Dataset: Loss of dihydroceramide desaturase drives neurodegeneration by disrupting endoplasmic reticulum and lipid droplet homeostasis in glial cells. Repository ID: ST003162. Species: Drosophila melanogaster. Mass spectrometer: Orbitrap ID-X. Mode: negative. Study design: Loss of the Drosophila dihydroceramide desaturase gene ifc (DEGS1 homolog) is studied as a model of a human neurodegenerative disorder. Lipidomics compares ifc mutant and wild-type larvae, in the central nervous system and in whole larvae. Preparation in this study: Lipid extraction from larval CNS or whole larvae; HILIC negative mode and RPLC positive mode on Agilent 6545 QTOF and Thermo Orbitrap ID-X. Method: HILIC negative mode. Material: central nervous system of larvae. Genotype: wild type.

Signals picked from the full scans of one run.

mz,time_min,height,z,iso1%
97.041,9.16,2.9e4,-,-
174.954,9.19,5.1e4,1,5
112.985,9.19,2.9e4,-,-
94.981,9.23,1.3e5,-,-
93.009,9.23,1.2e5,-,-
196.939,9.26,3.3e4,-,-
126.905,9.32,4.5e4,-,-
91.022,9.39,1.5e5,-,-
93.001,9.39,2.8e4,-,-
126.905,9.45,4.6e4,-,-
156.946,9.58,3.1e5,-,-
156.944,9.58,5.1e4,-,-
174.957,9.61,4.2e5,-,-
97.041,9.61,2.8e4,-,-
91.022,9.74,1.5e5,-,-
126.905,9.77,4.6e4,-,-
88.040,9.77,4.3e4,-,-
196.939,9.77,3.2e4,-,-
93.009,9.80,1.2e5,-,-
112.985,9.80,2.9e4,-,-
93.001,9.83,2.8e4,-,-
350.921,9.96,4.5e4,1,3
156.946,9.99,3.2e5,-,-
94.981,9.99,1.2e5,-,-
126.905,10.02,4.5e4,-,-
99.020,10.02,4.0e4,-,-
174.956,10.09,4.4e5,-,-
97.041,10.09,2.8e4,-,-
93.009,10.12,1.2e5,-,-
128.035,10.15,3.4e4,1,6
196.938,10.19,3.2e4,-,-
128.035,10.31,3.2e4,-,-
93.001,10.31,3.0e4,-,-
83.025,10.31,2.5e4,-,-
91.021,10.35,3.4e4,-,-
112.985,10.35,2.9e4,-,-
112.985,10.47,3.1e4,-,-
99.020,10.51,4.1e4,-,-
238.892,10.51,3.5e4,-,-
128.035,10.51,3.3e4,1,6
91.022,10.60,1.7e5,-,-
91.022,10.67,1.6e5,-,-
126.905,10.70,4.2e4,-,-
94.981,10.73,1.2e5,-,-
88.040,10.73,4.3e4,1,4
196.939,10.73,3.4e4,-,-
94.980,10.76,2.6e4,-,-
93.009,10.86,1.2e5,-,-
131.082,10.89,4.2e4,1,6
93.001,10.89,3.3e4,-,-
83.025,10.89,2.6e4,-,-
173.104,10.96,1.4e5,1,5
131.082,10.96,5.9e4,1,4
93.008,10.96,2.6e4,-,-
156.946,10.99,2.9e5,-,-
112.985,10.99,3.0e4,-,-
94.980,10.99,2.6e4,-,-
93.009,11.02,1.2e5,1,4
156.946,11.15,2.8e5,-,-
88.040,11.15,4.2e4,1,4
93.001,11.15,3.3e4,1,4
196.938,11.15,3.0e4,-,-
94.981,11.18,1.2e5,-,-
93.009,11.21,1.2e5,1,4
91.022,11.28,1.7e5,-,-
91.022,11.44,1.5e5,-,-
112.985,11.44,2.9e4,-,-
156.946,11.47,2.9e5,-,-
156.944,11.47,5.0e4,-,-
94.981,11.57,1.2e5,-,-
91.022,11.60,1.7e5,-,-
88.040,11.60,4.2e4,-,-
126.905,11.60,4.1e4,-,-
83.025,11.63,2.6e4,-,-
93.009,11.67,1.3e5,-,-
94.981,11.70,1.1e5,-,-
93.001,11.73,3.5e4,-,-
88.040,11.83,4.1e4,-,-
100.986,11.89,1.7e5,1,2
91.022,11.89,1.6e5,-,-
100.985,11.89,3.4e4,1,8
122.967,11.89,3.4e4,-,-
196.939,11.95,9.7e4,-,-
162.960,12.01,6.9e5,1,1
122.967,12.01,5.6e5,1,1
122.966,12.01,1.1e5,1,4
162.958,12.01,1.1e5,1,6
184.968,12.01,8.5e4,-,-
294.898,12.01,4.4e4,-,-
166.957,12.04,1.2e6,1,2
100.984,12.04,2.2e5,1,4
166.955,12.04,1.8e5,1,13
94.981,12.04,1.3e5,-,-
188.936,12.04,1.2e5,-,-
144.973,12.04,9.2e4,1,8
147.963,12.04,4.0e4,-,-
546.828,12.04,3.0e4,-,-
94.980,12.04,2.7e4,-,-
100.986,12.07,1.0e6,1,1
228.932,12.07,1.0e6,1,2
188.939,12.07,9.0e5,1,2
334.896,12.07,6.1e5,1,2
144.975,12.07,5.7e5,-,-
294.904,12.07,5.4e5,1,3
400.868,12.07,5.2e5,1,3
268.925,12.07,4.2e5,1,2
228.928,12.07,1.3e5,-,-
440.861,12.07,1.3e5,1,3
347.886,12.07,1.3e5,1,3
188.937,12.07,1.2e5,1,13
367.882,12.07,9.9e4,1,5
144.974,12.07,9.2e4,-,-
506.834,12.07,8.3e4,1,2
272.922,12.07,7.1e4,1,2
202.953,12.07,5.1e4,-,-
612.799,12.07,5.0e4,1,11
96.988,12.07,4.6e4,-,-
258.913,12.07,3.6e4,-,-
150.962,12.07,2.8e4,-,-
171.960,12.07,2.6e4,-,-
204.913,12.10,5.2e4,-,-
94.981,12.13,1.2e5,1,4
244.906,12.16,1.4e5,-,-
310.878,12.16,8.8e4,1,2
160.949,12.16,8.7e4,-,-
350.870,12.16,5.5e4,1,3
416.842,12.16,4.3e4,-,-
138.941,12.16,3.9e4,-,-
204.913,12.19,1.4e5,1,2
182.931,12.19,1.4e5,1,1
174.956,12.19,1.3e5,-,-
196.938,12.19,9.3e4,-,-
178.934,12.19,3.2e4,-,-
93.009,12.22,9.4e4,-,-
116.959,12.25,1.7e5,-,-
160.949,12.25,1.3e5,1,2
174.956,12.28,2.1e5,-,-
126.905,12.28,3.5e4,-,-
88.040,12.38,3.7e4,1,2
156.946,12.44,2.0e5,-,-
156.944,12.44,3.2e4,-,-
91.022,12.48,1.7e5,-,-
174.954,12.48,3.7e4,-,-
174.957,12.54,3.1e5,-,-
93.009,12.54,1.2e5,-,-
112.985,12.54,2.7e4,-,-
94.980,12.54,2.7e4,-,-
156.946,12.60,2.3e5,-,-
91.022,12.60,1.7e5,-,-
93.009,12.60,1.1e5,-,-
100.986,12.64,5.8e4,-,-
99.020,12.64,4.2e4,-,-
88.040,12.67,3.9e4,1,4
126.905,12.67,3.8e4,-,-
93.009,12.70,1.1e5,-,-
99.020,12.70,3.7e4,-,-
93.001,12.70,3.6e4,-,-
97.041,12.70,2.8e4,-,-
100.986,12.76,3.3e4,-,-
94.981,12.80,1.1e5,-,-
93.001,12.80,3.6e4,-,-
97.041,12.86,2.9e4,-,-
156.946,12.89,2.3e5,-,-
99.020,12.92,3.8e4,-,-
93.009,12.99,1.2e5,-,-
97.041,12.99,3.0e4,-,-
93.008,12.99,2.7e4,-,-
156.946,13.02,2.5e5,-,-
91.022,13.02,1.8e5,-,-
94.981,13.02,1.2e5,-,-
88.040,13.02,4.0e4,-,-
93.001,13.02,3.5e4,1,3
83.025,13.02,2.6e4,-,-
93.009,13.05,1.1e5,-,-
83.025,13.15,2.8e4,-,-
128.035,13.18,3.1e4,-,-
93.008,13.18,2.6e4,-,-
91.022,13.28,1.8e5,-,-
93.009,13.28,1.2e5,1,4
97.041,13.28,3.0e4,-,-
116.928,13.31,6.9e4,-,-
100.986,13.31,2.7e4,-,-
94.981,13.38,1.0e5,-,-
88.040,13.41,4.0e4,1,3
128.035,13.44,2.9e4,-,-
93.009,13.47,1.2e5,-,-
94.981,13.47,1.1e5,-,-
93.001,13.47,3.7e4,-,-
83.025,13.47,2.8e4,-,-
174.957,13.50,3.2e5,-,-
99.020,13.50,4.2e4,-,-
112.985,13.50,2.7e4,-,-
93.009,13.63,1.1e5,-,-
91.022,13.67,1.9e5,-,-
99.020,13.67,4.2e4,-,-
196.939,13.67,3.9e4,-,-
156.946,13.70,2.4e5,-,-
88.040,13.76,4.1e4,-,-
174.957,13.86,3.5e5,1,1
156.946,13.86,2.6e5,1,1
174.954,13.86,5.2e4,1,7
126.905,13.89,3.4e4,-,-
97.041,13.89,3.1e4,-,-
128.035,13.93,3.0e4,-,-
83.025,13.96,2.9e4,1,3
88.040,14.22,4.1e4,-,-
83.025,14.25,2.8e4,-,-
91.022,14.38,1.9e5,-,-
88.040,14.38,3.9e4,-,-
83.025,14.38,3.1e4,-,-
94.993,14.38,3.0e4,-,-
196.938,14.41,2.9e4,-,-
128.035,14.47,3.0e4,1,5
91.022,14.51,2.0e5,-,-
91.021,14.51,4.4e4,-,-
112.985,14.51,3.0e4,-,-
94.981,14.54,1.1e5,-,-
93.009,14.54,9.5e4,1,4
93.001,14.54,4.1e4,1,2
126.905,14.54,3.3e4,-,-
94.993,14.54,3.0e4,-,-
196.939,14.54,2.9e4,-,-
94.981,14.70,1.0e5,-,-
91.022,14.86,2.0e5,-,-
156.946,14.86,2.0e5,1,1
98.025,14.86,2.6e4,-,-
83.025,14.89,3.1e4,-,-
128.035,14.89,2.9e4,-,-
93.009,14.96,1.2e5,-,-
97.041,14.99,3.2e4,-,-
116.928,14.99,2.5e4,-,-
93.009,15.02,1.1e5,-,-
93.001,15.05,4.3e4,-,-
99.020,15.09,4.2e4,1,3
156.946,15.12,2.0e5,1,1
88.040,15.12,4.1e4,-,-
91.022,15.15,2.1e5,-,-
93.001,15.18,4.4e4,1,3
126.905,15.18,3.2e4,-,-
112.985,15.25,2.8e4,-,-
88.040,15.38,3.8e4,-,-
83.025,15.41,3.0e4,-,-
112.985,15.41,3.0e4,-,-
128.035,15.44,2.9e4,1,5
93.009,15.60,1.1e5,1,4
126.905,15.63,3.1e4,-,-
116.928,15.67,5.1e4,-,-
128.035,15.67,2.9e4,-,-
93.009,15.79,1.2e5,-,-
83.025,15.83,3.0e4,-,-
97.041,15.86,3.3e4,-,-
